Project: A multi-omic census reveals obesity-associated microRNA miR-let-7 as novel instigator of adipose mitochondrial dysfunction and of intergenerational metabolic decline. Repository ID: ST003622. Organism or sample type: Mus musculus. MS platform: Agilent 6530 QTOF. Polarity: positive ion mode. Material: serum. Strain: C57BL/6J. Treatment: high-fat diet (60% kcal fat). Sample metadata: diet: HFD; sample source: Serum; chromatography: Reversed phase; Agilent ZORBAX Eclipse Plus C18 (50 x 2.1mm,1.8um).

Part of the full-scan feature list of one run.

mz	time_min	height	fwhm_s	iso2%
229.119	1.11	4.6e3	3	-
349.072	1.12	7.3e3	4	-
266.075	1.13	1.2e4	3	-
244.093	1.13	1.1e4	3	-
112.051	1.13	8.3e3	3	-
136.061	1.13	6.6e3	4	-
487.177	1.13	4.5e3	2	-
282.049	1.13	4.4e3	3	12
121.051	1.15	2.0e5	5	-
143.033	1.15	1.8e4	2	-
943.990	1.15	4.7e3	3	-
178.993	1.16	1.6e4	3	-
132.987	1.16	7.2e3	3	-
200.975	1.16	4.3e3	4	-
364.066	1.17	1.2e4	4	-
160.134	1.17	3.7e5	2	-
386.045	1.17	9.4e3	5	-
221.005	1.19	5.8e3	4	-
186.086	1.19	4.7e3	5	-
219.097	1.20	5.5e3	3	-
118.087	1.21	1.3e6	3	1
72.082	1.21	3.3e5	3	-
140.068	1.21	6.4e3	6	-
171.074	1.21	1.1e4	4	-
149.092	1.21	9.6e3	4	-
162.051	1.21	8.4e3	3	-
130.086	1.23	3.1e4	3	-
267.060	1.23	4.8e3	4	-
156.063	1.25	7.6e4	3	1
134.081	1.25	3.3e4	4	-
155.043	1.25	2.1e4	4	-
133.062	1.26	1.6e4	4	-
203.135	1.26	4.3e3	3	-
115.051	1.26	6.5e3	4	-
280.140	1.27	3.2e4	4	2
302.122	1.27	1.1e4	3	-
262.129	1.27	8.7e3	4	-
112.051	1.28	1.8e4	3	-
250.080	1.28	5.0e3	2	-
455.189	1.28	2.0e4	2	5
228.098	1.28	7.3e3	3	-
196.096	1.28	6.0e3	2	-
211.070	1.29	5.5e3	5	-
168.066	1.31	1.6e4	2	-
150.055	1.31	6.9e3	2	-
192.160	1.32	1.4e4	2	-
113.035	1.33	4.8e3	2	-
407.238	1.33	9.5e3	2	-
226.105	1.33	6.0e3	2	-
403.011	1.33	4.8e3	3	-
204.124	1.34	1.1e6	2	1
381.028	1.34	7.3e3	2	-
213.000	1.34	6.1e3	2	-
145.050	1.34	5.7e3	4	-
85.029	1.34	4.8e3	2	-
169.036	1.34	1.5e5	2	1
447.688	1.34	7.5e3	2	-
308.034	1.35	1.5e4	2	-
253.046	1.35	1.3e4	2	-
330.016	1.35	1.2e4	2	-
157.011	1.35	6.1e3	2	-
123.057	1.36	4.8e4	2	-
148.047	1.36	4.2e3	2	-
135.005	1.37	1.4e4	3	-
278.574	1.37	1.2e4	3	-
556.138	1.37	1.1e4	2	14
182.043	1.37	8.0e3	2	-
578.119	1.37	4.5e3	2	-
104.107	1.37	1.4e4	7	-
150.059	1.38	6.6e5	2	4
133.032	1.38	6.9e4	2	-
104.053	1.38	4.1e4	2	7
56.050	1.38	1.1e4	2	-
205.029	1.38	1.0e4	3	-
113.022	1.38	1.0e4	3	-
102.055	1.38	6.9e3	2	-
194.023	1.38	5.2e3	2	-
137.046	1.38	2.4e5	2	-
159.028	1.38	8.3e4	2	-
295.067	1.38	4.0e4	2	-
175.002	1.38	2.3e4	2	-
286.098	1.38	2.2e4	2	8
273.085	1.38	6.9e3	2	-
91.040	1.38	4.3e3	3	-
181.010	1.38	4.2e3	2	-
184.059	1.39	2.2e4	2	-
162.076	1.40	1.4e4	2	-
116.071	1.40	1.2e4	2	-
162.111	1.40	9.0e3	6	-
144.066	1.40	6.0e3	3	-
229.155	1.41	9.4e4	2	2
175.022	1.41	1.2e4	2	-
215.017	1.42	3.1e5	2	2
230.991	1.42	2.2e4	3	8
210.061	1.42	1.9e4	2	-
409.020	1.42	1.8e4	2	-
132.077	1.42	1.6e4	4	-
129.018	1.42	1.4e4	3	-
429.024	1.42	1.4e4	2	-
224.149	1.42	1.1e4	2	-
